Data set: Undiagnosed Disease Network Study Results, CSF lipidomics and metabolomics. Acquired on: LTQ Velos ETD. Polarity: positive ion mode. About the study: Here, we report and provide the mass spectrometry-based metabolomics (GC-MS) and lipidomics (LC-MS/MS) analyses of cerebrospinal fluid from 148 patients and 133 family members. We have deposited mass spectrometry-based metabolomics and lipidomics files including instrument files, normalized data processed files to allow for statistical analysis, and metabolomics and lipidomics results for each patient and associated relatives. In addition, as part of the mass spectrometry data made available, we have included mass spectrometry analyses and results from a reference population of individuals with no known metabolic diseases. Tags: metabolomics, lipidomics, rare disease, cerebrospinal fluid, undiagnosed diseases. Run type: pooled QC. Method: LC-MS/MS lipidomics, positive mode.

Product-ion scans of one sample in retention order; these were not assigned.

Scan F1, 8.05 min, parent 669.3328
181.0269 (0.203)
189.0320 (0.035)
227.0480 (0.033)
245.0950 (0.083)
283.1107 (0.127)
313.1215 (0.321)
314.1252 (0.033)
339.1736 (0.031)
353.1895 (0.027)
369.1844 (1.000)
370.1874 (0.144)
383.2001 (0.035)
501.1465 (0.040)
557.2087 (0.524)
558.2122 (0.106)
613.2719 (0.878)
614.2761 (0.214)
669.3353 (0.392)

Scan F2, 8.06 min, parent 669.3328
369.3259 (0.130)
557.3106 (0.129)
613.3704 (1.000)

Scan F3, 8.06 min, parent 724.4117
114.1125 (0.296)
118.1022 (0.318)
134.0877 (0.370)
184.0724 (0.306)
228.1804 (0.329)
232.1112 (1.000)
270.7778 (0.336)
469.0872 (0.349)
497.1227 (0.348)
506.7165 (0.282)
533.5908 (0.937)
534.5964 (0.424)
612.1750 (0.348)
634.6084 (0.316)
638.5079 (0.428)
671.4974 (0.340)

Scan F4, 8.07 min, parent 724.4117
481.2787 (0.115)
497.3861 (0.106)
604.5479 (0.104)
637.2980 (0.129)
638.4000 (0.103)
639.2963 (0.241)
663.4728 (0.340)
664.3832 (0.307)
665.4257 (0.243)
666.3857 (0.351)
667.1663 (0.122)
679.3955 (0.132)
680.3983 (0.221)
682.4772 (0.124)
686.0178 (0.392)
687.8051 (0.100)
688.5399 (0.193)
689.3813 (0.114)
694.6401 (0.133)
705.1068 (0.186)
706.3994 (1.000)
707.4849 (0.461)

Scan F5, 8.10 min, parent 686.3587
132.0489 (0.050)
169.1795 (0.049)
174.0298 (0.081)
189.0296 (0.105)
226.0636 (0.148)
230.0944 (0.276)
241.0620 (0.099)
245.0943 (0.275)
305.0750 (0.057)
359.7058 (0.053)
369.1826 (0.070)
384.2684 (0.053)
386.2095 (1.000)
387.3958 (0.044)
401.2093 (0.706)
406.1646 (0.053)
469.0869 (0.077)
518.9629 (0.042)
525.1592 (0.076)
613.2652 (0.082)
623.9543 (0.052)
669.3270 (0.153)

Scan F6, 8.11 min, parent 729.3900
136.0658 (0.022)
152.0302 (0.021)
302.7032 (0.021)
369.1839 (0.088)
370.1864 (0.101)
558.2092 (0.038)
613.2683 (0.121)
614.2739 (0.387)
615.2777 (0.215)
654.8004 (0.022)
669.3314 (0.126)
670.3373 (1.000)
671.3395 (0.512)
681.9957 (0.024)
715.4602 (0.022)
729.3940 (0.166)

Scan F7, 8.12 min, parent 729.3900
669.4756 (0.176)
670.4114 (1.000)
671.3966 (0.188)

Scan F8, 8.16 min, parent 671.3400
181.0266 (0.230)
182.0299 (0.051)
189.0318 (0.036)
227.0478 (0.032)
245.0946 (0.072)
246.0981 (0.048)
283.1103 (0.098)
284.1134 (0.085)
313.1210 (0.256)
314.1243 (0.227)
315.1266 (0.055)
369.1840 (0.641)
370.1870 (0.914)
371.1896 (0.271)
502.1490 (0.039)
557.2083 (0.159)
558.2118 (0.544)
559.2142 (0.256)
613.2698 (0.114)
614.2744 (1.000)
615.2769 (0.600)
671.3398 (0.316)

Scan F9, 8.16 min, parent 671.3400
369.2249 (0.042)
370.2084 (0.056)
558.2081 (0.056)
559.1854 (0.024)
613.5723 (0.193)
614.3334 (1.000)
615.1647 (0.429)
671.3360 (0.022)

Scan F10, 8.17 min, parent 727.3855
98.0351 (0.043)
137.8749 (0.047)
148.9452 (0.051)
198.8486 (0.042)
319.7043 (0.043)
323.6801 (0.046)
369.1836 (0.328)
370.6834 (0.051)
557.2068 (0.206)
559.2115 (0.057)
613.2701 (0.917)
655.9110 (0.050)
669.3333 (1.000)

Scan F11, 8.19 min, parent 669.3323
181.0264 (0.161)
189.0316 (0.028)
227.0474 (0.029)
245.0942 (0.068)
283.1098 (0.118)
313.1207 (0.290)
339.1729 (0.029)
353.1879 (0.023)
369.1835 (1.000)
383.1994 (0.034)
501.1453 (0.039)
557.2072 (0.525)
613.2703 (0.953)
669.3336 (0.419)

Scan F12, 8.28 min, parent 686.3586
468.1533 (0.078)
570.6995 (0.027)
626.4387 (0.021)
627.3652 (0.055)
628.3470 (0.024)
650.5837 (0.029)
651.3588 (0.028)
668.2391 (0.072)
669.3824 (1.000)

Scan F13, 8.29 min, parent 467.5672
120.0757 (0.164)
121.0628 (0.231)
167.0633 (1.000)
168.0410 (0.040)
420.6520 (0.037)
448.5225 (0.038)
449.5172 (0.352)

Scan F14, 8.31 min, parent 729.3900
483.2698 (0.042)
489.5261 (0.027)
587.4639 (0.034)
599.2900 (0.053)
639.2932 (0.028)
641.2601 (0.035)
644.3147 (0.062)
657.4398 (0.044)
668.5672 (0.061)
669.3411 (0.224)
670.2894 (0.877)
671.3120 (1.000)
672.3389 (0.027)
685.2811 (0.048)
693.2856 (0.073)
694.6768 (0.039)
697.5325 (0.038)
709.5626 (0.039)
710.5415 (0.057)
711.4097 (0.096)
712.4869 (0.027)
720.6221 (0.028)

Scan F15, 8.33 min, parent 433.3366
133.0846 (0.028)
133.1085 (0.180)
134.0906 (0.037)
136.1062 (0.035)
162.1109 (0.187)
163.0954 (0.034)
163.1171 (0.660)
164.1011 (0.042)
190.1057 (0.041)
191.1120 (0.083)
192.0963 (0.045)
204.0994 (0.064)
205.1055 (1.000)
206.1117 (0.937)
223.1385 (0.619)
372.3099 (0.061)
373.3161 (0.227)
414.3210 (0.026)
415.3295 (0.037)

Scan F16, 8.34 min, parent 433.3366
133.0907 (0.064)
163.1839 (0.021)
205.1094 (0.131)
206.1090 (0.127)
223.1438 (1.000)
372.2875 (0.048)
373.2870 (0.145)
400.3154 (0.215)
401.3093 (0.608)
414.3949 (0.107)
415.4033 (0.265)

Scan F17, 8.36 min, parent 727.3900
427.1567 (0.111)
629.3275 (0.025)
641.9566 (0.033)
642.9921 (0.027)
648.2444 (0.022)
653.4476 (0.024)
654.8480 (0.024)
666.5622 (0.021)
667.4092 (0.092)
669.3458 (1.000)
670.2140 (0.041)
671.3579 (0.168)
683.5269 (0.021)
684.6512 (0.021)
689.1685 (0.035)
690.5047 (0.021)
701.5815 (0.025)
709.3369 (0.104)
710.3964 (0.034)
718.3480 (0.030)

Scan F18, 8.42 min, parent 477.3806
255.2180 (0.021)
357.0727 (0.036)
387.3171 (0.045)
389.1579 (0.034)
403.2851 (0.027)
417.1354 (0.090)
419.2582 (1.000)
433.2424 (0.021)
441.3374 (0.055)
445.1624 (0.029)
459.3301 (0.252)
460.2908 (0.114)

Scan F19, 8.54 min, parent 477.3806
115.1516 (0.675)
120.0295 (0.806)
143.8378 (0.813)
152.1472 (0.724)
152.1799 (0.911)
215.1821 (0.674)
299.7116 (0.851)
390.9693 (1.000)
465.7869 (0.805)

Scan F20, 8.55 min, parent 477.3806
255.3029 (0.083)
267.2401 (0.107)
301.2538 (0.093)
309.1595 (0.064)
359.1339 (0.064)
370.7541 (0.068)
389.3337 (0.070)
399.7393 (0.074)
403.2159 (0.075)
417.2538 (0.261)
419.3114 (1.000)
430.2772 (0.101)
431.3964 (0.089)
433.5132 (0.099)
441.3373 (0.121)
442.2615 (0.092)
445.4190 (0.103)
447.3672 (0.071)
457.5116 (0.082)
458.4970 (0.168)
459.3825 (0.733)
460.3226 (0.598)

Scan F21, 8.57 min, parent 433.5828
133.0835 (0.203)
133.1084 (1.000)

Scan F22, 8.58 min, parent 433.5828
133.1003 (0.602)
134.0336 (0.024)
415.4866 (1.000)
416.1852 (0.025)

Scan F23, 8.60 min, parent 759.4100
133.0863 (0.062)
148.1866 (0.023)
184.0727 (0.044)
241.0636 (0.040)
245.0948 (0.099)
281.0505 (0.043)
283.2637 (0.636)
284.2665 (0.203)
368.2460 (0.024)
371.1986 (0.066)
392.6707 (0.027)
401.2098 (1.000)
472.6501 (0.025)
596.2358 (0.024)
608.8971 (0.029)
661.2004 (0.023)
701.3582 (0.462)

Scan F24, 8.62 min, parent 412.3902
141.0696 (0.075)
148.0962 (0.045)
154.8284 (0.033)
227.0462 (0.065)
227.1275 (0.172)
242.2449 (0.036)
301.1406 (0.047)
346.7235 (0.035)
352.3195 (0.058)
376.3194 (1.000)

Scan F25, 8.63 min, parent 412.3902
189.0732 (0.059)
227.1048 (0.406)
283.2277 (0.091)
294.1566 (0.041)
301.2079 (0.129)
313.1853 (0.043)
324.1642 (0.044)
327.1476 (0.068)
339.1850 (0.257)
349.0751 (0.055)
352.2288 (0.276)
353.1703 (0.153)
354.2825 (0.147)
355.1931 (0.045)
367.8908 (0.090)
369.0140 (0.064)
370.2179 (0.038)
376.3152 (1.000)
377.3841 (0.055)
380.2796 (0.043)
394.1732 (0.432)
395.1931 (0.517)

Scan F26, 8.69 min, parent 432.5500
91.0828 (0.024)
114.0261 (0.051)
132.0734 (0.039)
133.0851 (1.000)
413.9841 (0.027)
415.2931 (0.024)

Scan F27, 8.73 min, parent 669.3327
181.0266 (0.182)
189.0318 (0.028)
227.0477 (0.035)
245.0945 (0.076)
283.1101 (0.125)
313.1209 (0.322)
339.1728 (0.030)
353.1888 (0.029)
369.1837 (1.000)
383.1996 (0.030)
501.1454 (0.041)
557.2076 (0.557)
613.2707 (0.906)
669.3339 (0.389)

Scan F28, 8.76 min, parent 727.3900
215.0877 (0.077)
351.2330 (0.100)
428.0287 (0.099)
509.3804 (0.103)
525.2944 (0.091)
553.2338 (0.090)
593.7489 (0.156)
597.3378 (0.097)
629.3823 (0.116)
642.4036 (0.141)
651.7059 (0.191)
666.6760 (0.099)
667.4053 (0.495)
668.5079 (0.088)
669.4039 (1.000)
671.2522 (0.099)
683.2144 (0.106)
691.2550 (0.163)
700.7186 (0.082)
708.4488 (0.152)
709.3736 (0.493)
710.3993 (0.178)

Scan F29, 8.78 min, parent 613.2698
175.0157 (0.020)
181.0265 (0.072)
189.0317 (0.045)
227.0475 (0.048)
239.0476 (0.021)
245.0945 (0.086)
257.0582 (0.024)
283.1100 (0.129)
297.1259 (0.030)
313.1208 (1.000)
327.1365 (0.026)
369.1837 (0.289)
501.1454 (0.086)
557.2074 (0.854)
613.2706 (0.381)

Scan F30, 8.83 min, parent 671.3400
181.0264 (0.224)
182.0291 (0.055)
189.0319 (0.028)
227.0464 (0.028)
245.0951 (0.054)
246.0980 (0.035)
283.1097 (0.085)
284.1130 (0.079)
285.1156 (0.027)
313.1204 (0.211)
314.1240 (0.207)
315.1265 (0.100)
369.1835 (0.532)
370.1867 (0.823)
371.1891 (0.415)
557.2076 (0.068)
558.2112 (0.393)
559.2136 (0.470)
613.2715 (0.075)
614.2731 (0.643)
615.2761 (1.000)
671.3386 (0.522)

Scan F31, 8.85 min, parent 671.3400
369.1848 (0.044)
370.2100 (0.067)
371.1972 (0.034)
558.2349 (0.062)
559.2328 (0.050)
613.4855 (0.160)
614.3765 (1.000)
615.2701 (0.931)
653.5439 (0.021)
654.5258 (0.024)

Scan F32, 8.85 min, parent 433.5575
114.0664 (0.038)
133.0834 (1.000)

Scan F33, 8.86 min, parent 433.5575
114.1141 (0.054)
133.0524 (1.000)
141.1621 (0.042)
223.0916 (0.078)
275.1959 (0.053)
289.0873 (0.087)
320.8340 (0.117)
322.9529 (0.042)
349.3694 (0.037)
373.2309 (0.045)
374.2255 (0.165)
375.2871 (0.064)
377.1765 (0.038)
387.7092 (0.090)
389.2670 (0.057)
396.2262 (0.061)
397.1964 (0.086)
398.1840 (0.074)
414.4056 (0.029)
415.3714 (0.348)
416.1692 (0.222)
424.8747 (0.033)

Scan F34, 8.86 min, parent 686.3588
117.0612 (0.258)
123.0322 (0.305)
146.9841 (0.294)
170.0917 (0.362)
255.2327 (0.673)
279.1614 (0.269)
425.2515 (0.308)
503.3726 (1.000)
669.4432 (0.342)

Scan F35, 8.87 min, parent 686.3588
429.0300 (0.102)
430.1037 (0.081)
431.1164 (0.091)
459.3197 (0.089)
600.8011 (0.136)
602.0266 (0.070)
609.5478 (0.131)
623.3903 (0.073)
625.9861 (0.281)
626.7381 (0.288)
627.5306 (0.575)
628.3079 (0.078)
629.1943 (0.107)
630.4545 (0.084)
640.9691 (0.097)
642.4517 (0.123)
643.2773 (0.073)
651.5774 (0.178)
659.0486 (0.103)
668.2111 (0.310)
669.4391 (1.000)
674.6633 (0.091)

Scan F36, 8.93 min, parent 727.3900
471.1924 (0.075)
509.2987 (0.219)
573.4694 (0.142)
597.2766 (0.063)
611.2274 (0.064)
641.9699 (0.251)
643.0618 (0.084)
651.4106 (0.081)
664.2949 (0.073)
665.5540 (0.069)
666.7253 (0.092)
667.4440 (0.413)
668.4867 (0.356)
669.3112 (0.975)
683.4758 (0.060)
691.2694 (0.108)
693.1677 (0.080)
701.6163 (0.075)
705.1095 (0.100)
709.2399 (0.406)
710.4384 (0.155)
727.3798 (1.000)

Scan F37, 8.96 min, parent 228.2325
66.9816 (0.031)
88.1014 (0.396)
95.0669 (0.067)
109.0542 (0.097)
111.0775 (0.052)
113.1514 (0.063)
125.1313 (0.043)
128.1359 (0.051)
130.1393 (0.088)
135.1230 (0.036)
153.0715 (0.046)
168.0911 (0.112)
170.2134 (0.296)
175.1248 (0.509)
182.0869 (0.079)
183.1850 (0.045)
186.1424 (0.095)
187.0869 (0.044)
193.2133 (0.833)
201.1542 (0.031)
210.1942 (0.540)
211.1424 (1.000)

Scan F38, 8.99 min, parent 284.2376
97.1302 (0.011)
114.1328 (0.010)
123.0485 (0.016)
130.1154 (0.009)
193.1066 (0.008)
196.1762 (0.016)
200.2130 (0.030)
202.2261 (0.010)
223.2147 (0.007)
224.2472 (0.023)
225.1881 (0.021)
226.2756 (0.017)
227.1737 (0.010)
229.2712 (0.010)
234.2817 (0.008)
238.0650 (0.018)
241.2372 (0.012)
252.2768 (0.033)
256.1272 (0.007)
266.1085 (0.158)
267.1875 (0.089)
284.2350 (1.000)

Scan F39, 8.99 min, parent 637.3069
337.0245 (0.070)
353.1883 (0.033)
393.0872 (0.157)
469.1180 (0.043)
525.1804 (0.385)
581.2430 (1.000)
637.3014 (0.110)

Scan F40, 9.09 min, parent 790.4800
516.0664 (0.117)
534.3532 (0.132)
542.3375 (0.111)
591.3983 (0.242)
613.4185 (0.108)
670.6016 (0.113)
704.6135 (0.185)
705.3911 (0.546)
706.2061 (0.115)
714.7072 (0.105)
724.8708 (0.157)
727.1420 (0.282)
730.3401 (0.446)
732.1678 (0.619)
746.2111 (0.144)
747.2897 (0.145)
748.3514 (0.112)
754.5217 (0.192)
760.2001 (0.153)
772.7675 (1.000)
773.6236 (0.870)
781.2462 (0.144)

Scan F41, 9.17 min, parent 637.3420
165.0316 (0.138)
229.0996 (0.027)
239.0840 (0.023)
241.0633 (0.072)
297.1259 (0.119)
337.0250 (0.024)
353.1887 (1.000)
393.0878 (0.058)
525.1601 (0.082)
525.2263 (0.223)
581.2192 (0.141)
581.2870 (0.887)
637.3447 (0.976)

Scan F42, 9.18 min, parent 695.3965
353.1884 (0.181)
525.2158 (0.023)
581.2800 (0.359)
637.3433 (1.000)
695.3938 (0.115)

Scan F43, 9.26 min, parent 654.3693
310.2124 (0.027)
398.9716 (0.022)
569.0530 (0.059)
577.6035 (0.029)
594.2432 (0.063)
595.1110 (0.053)
596.3346 (0.051)
597.1827 (0.037)
598.2866 (0.068)
599.2181 (0.023)
610.6466 (0.028)
615.8740 (0.031)
618.2662 (0.046)
634.0682 (0.023)
636.3042 (0.087)
637.3613 (1.000)
644.6132 (0.033)

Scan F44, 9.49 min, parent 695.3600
184.0737 (0.988)
185.0772 (0.163)
191.1436 (0.073)
377.2469 (0.034)
457.1920 (0.035)
490.2709 (0.038)
525.1860 (0.039)
581.2423 (0.046)
637.3056 (1.000)
678.4025 (0.027)

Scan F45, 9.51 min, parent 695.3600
183.9973 (1.000)
414.3610 (0.099)
457.2615 (0.081)
467.2896 (0.049)
567.0233 (0.051)
577.2346 (0.049)
591.7618 (0.056)
607.4333 (0.062)
610.2755 (0.090)
619.6666 (0.058)
621.3904 (0.153)
635.2377 (0.222)
637.3066 (0.328)
639.4411 (0.101)
649.6643 (0.056)
651.1932 (0.050)
653.0909 (0.049)
657.2233 (0.145)
659.3657 (0.111)
665.3148 (0.128)
676.7927 (0.115)
677.4914 (0.257)

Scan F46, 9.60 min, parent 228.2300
97.0949 (0.040)
109.1340 (0.022)
115.1353 (0.021)
127.1383 (0.026)
129.1651 (0.024)
151.1149 (0.053)
175.1567 (0.459)
193.1452 (0.998)
210.1991 (0.222)
211.1651 (1.000)
211.8342 (0.025)

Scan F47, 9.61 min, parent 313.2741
71.0927 (0.051)
85.1220 (0.065)
95.1187 (0.207)
97.0896 (0.093)
103.1351 (0.021)
109.0984 (0.167)
111.1432 (0.033)
123.0490 (0.144)
125.1441 (0.034)
137.0869 (0.089)
151.1481 (0.036)
165.0839 (0.036)
181.1344 (0.023)
183.1681 (0.023)
239.2221 (0.456)
253.1599 (0.024)
257.2279 (0.543)
263.2400 (0.024)
267.2606 (0.020)
281.2810 (0.030)
295.1782 (0.116)
313.2765 (1.000)

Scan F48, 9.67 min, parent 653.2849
99.0263 (0.039)
181.0260 (0.064)
329.0978 (0.100)
330.1018 (0.068)
353.1877 (0.024)
354.1924 (0.023)
369.1836 (0.124)
370.1866 (0.169)
391.1106 (0.026)
409.0641 (0.095)
410.0666 (0.067)
447.1711 (0.058)
448.1751 (0.066)
486.1023 (0.032)
541.1587 (0.162)
542.1620 (0.497)
597.2189 (0.132)
598.2236 (1.000)
637.3072 (0.070)

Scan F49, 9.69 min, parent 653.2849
369.2125 (0.747)
370.1804 (0.973)
370.8075 (0.028)
447.1965 (0.208)
448.1876 (0.281)
541.2753 (0.028)
542.2003 (0.057)
597.3779 (0.233)
598.2852 (1.000)
622.4969 (0.048)
637.3458 (0.750)

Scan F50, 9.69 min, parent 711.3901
181.0265 (0.054)
369.1835 (1.000)
370.1866 (0.150)
447.1707 (0.310)
448.1742 (0.047)
597.2765 (0.031)
621.3123 (0.052)
653.3378 (0.055)

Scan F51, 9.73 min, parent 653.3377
147.1170 (0.027)
181.0265 (0.241)
267.1515 (0.034)
353.1885 (0.021)
369.1836 (1.000)
447.1709 (0.309)
541.1604 (0.043)
597.2187 (0.071)
597.2708 (0.061)
621.3124 (0.066)
653.3437 (0.117)

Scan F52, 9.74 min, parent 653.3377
369.1723 (1.000)
369.8531 (0.035)
447.1580 (0.285)
597.2496 (0.292)
621.3093 (0.027)

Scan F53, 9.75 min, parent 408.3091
94.0262 (0.094)
136.0733 (0.069)
148.9453 (0.047)
150.0889 (0.111)
163.1382 (0.045)
164.1063 (0.097)
178.1207 (0.188)
192.1368 (0.108)
206.1521 (0.112)
213.8435 (0.053)
220.1596 (0.054)
221.1756 (0.191)
248.1627 (0.376)
249.1664 (0.348)
250.1787 (1.000)
266.1730 (0.842)
267.1764 (0.748)
268.1787 (0.146)
368.4157 (0.052)
390.2987 (0.139)

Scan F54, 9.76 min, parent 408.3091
220.2088 (0.169)
221.2096 (0.857)
222.2574 (0.212)
248.2551 (0.102)
249.1986 (0.332)
250.1604 (1.000)
266.1525 (0.668)
267.2420 (0.061)
294.2791 (0.053)
350.2907 (0.023)
362.3921 (0.639)
363.3938 (0.027)
390.1516 (0.102)
391.3441 (0.074)
406.3072 (0.367)

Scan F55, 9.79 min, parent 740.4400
122.0835 (0.024)
145.8718 (0.023)
151.9695 (0.024)
171.1358 (0.023)
184.0739 (0.306)
199.8862 (0.026)
210.8661 (0.028)
250.2558 (0.022)
345.3048 (0.026)
369.1838 (1.000)
387.2877 (0.022)
400.9332 (0.024)
405.2003 (0.021)
447.1705 (0.340)
471.3692 (0.025)
481.7749 (0.022)
495.4315 (0.024)
510.2629 (0.022)
616.0725 (0.023)
621.3073 (0.044)
653.3384 (0.079)
665.6555 (0.022)

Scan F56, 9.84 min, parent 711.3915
181.0259 (0.050)
369.1837 (1.000)
447.1709 (0.319)
597.2750 (0.024)
621.3096 (0.053)
653.3328 (0.044)

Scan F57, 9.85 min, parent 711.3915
369.1525 (0.148)
447.2855 (0.028)
652.5247 (0.086)
653.3605 (1.000)
711.3967 (0.108)

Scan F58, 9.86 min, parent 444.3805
138.1848 (0.050)
195.1864 (0.049)
253.3034 (0.100)
255.1771 (0.058)
342.2071 (0.375)
353.3510 (0.050)
359.1150 (0.095)
365.2978 (0.053)
367.2552 (0.086)
384.3299 (0.176)
385.3115 (0.217)
386.2406 (0.071)
387.0904 (0.174)
388.3550 (0.066)
399.2193 (0.172)
406.2253 (0.053)
408.2789 (0.109)
409.1754 (0.261)
414.2643 (0.063)
425.6725 (0.161)
426.3814 (0.472)
427.2530 (1.000)

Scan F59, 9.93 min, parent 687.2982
198.9928 (0.193)
239.0475 (0.024)
331.0870 (0.239)
387.1501 (0.657)
519.1117 (0.148)
575.1745 (0.771)
631.2372 (1.000)
687.3002 (0.230)

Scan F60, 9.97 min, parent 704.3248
561.4087 (0.020)
568.7882 (0.021)
648.3168 (0.036)
687.2882 (1.000)
695.3087 (0.323)
696.0543 (0.101)

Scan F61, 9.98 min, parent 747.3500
471.4855 (0.023)
485.2191 (0.020)
541.1880 (0.023)
547.6788 (0.021)
560.4471 (0.033)
562.0632 (0.037)
686.4678 (0.037)
687.4492 (0.157)
688.3554 (0.534)
689.3177 (1.000)
702.3036 (0.032)
708.8117 (0.025)
711.6498 (0.027)
716.7700 (0.022)
721.3056 (0.032)
729.5078 (0.155)
730.6334 (0.026)
739.2355 (0.055)

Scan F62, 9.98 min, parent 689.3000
147.1170 (0.031)
198.9927 (0.117)
199.9964 (0.023)
200.9895 (0.232)
239.0473 (0.044)
245.0941 (0.027)
331.0869 (0.087)
332.0902 (0.069)
333.0840 (0.292)
387.1497 (0.146)
388.1534 (0.201)
389.1471 (0.681)
519.1116 (0.024)
520.1148 (0.043)
521.1090 (0.179)
575.1744 (0.066)
576.1774 (0.282)
577.1718 (0.878)
631.2340 (0.037)
632.2401 (0.303)
633.2350 (1.000)
689.2986 (0.197)

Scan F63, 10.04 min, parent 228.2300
95.1323 (0.046)
97.1273 (0.022)
111.0983 (0.022)
115.1326 (0.022)
124.1667 (0.032)
130.1007 (0.024)
133.1676 (0.022)
147.0001 (0.024)
150.1894 (0.034)
168.2025 (0.036)
169.1961 (0.127)
170.2029 (0.256)
187.2293 (0.065)
192.1869 (0.075)
193.1741 (0.914)
196.1380 (0.115)
210.1572 (0.531)
211.1631 (1.000)
220.2020 (0.031)
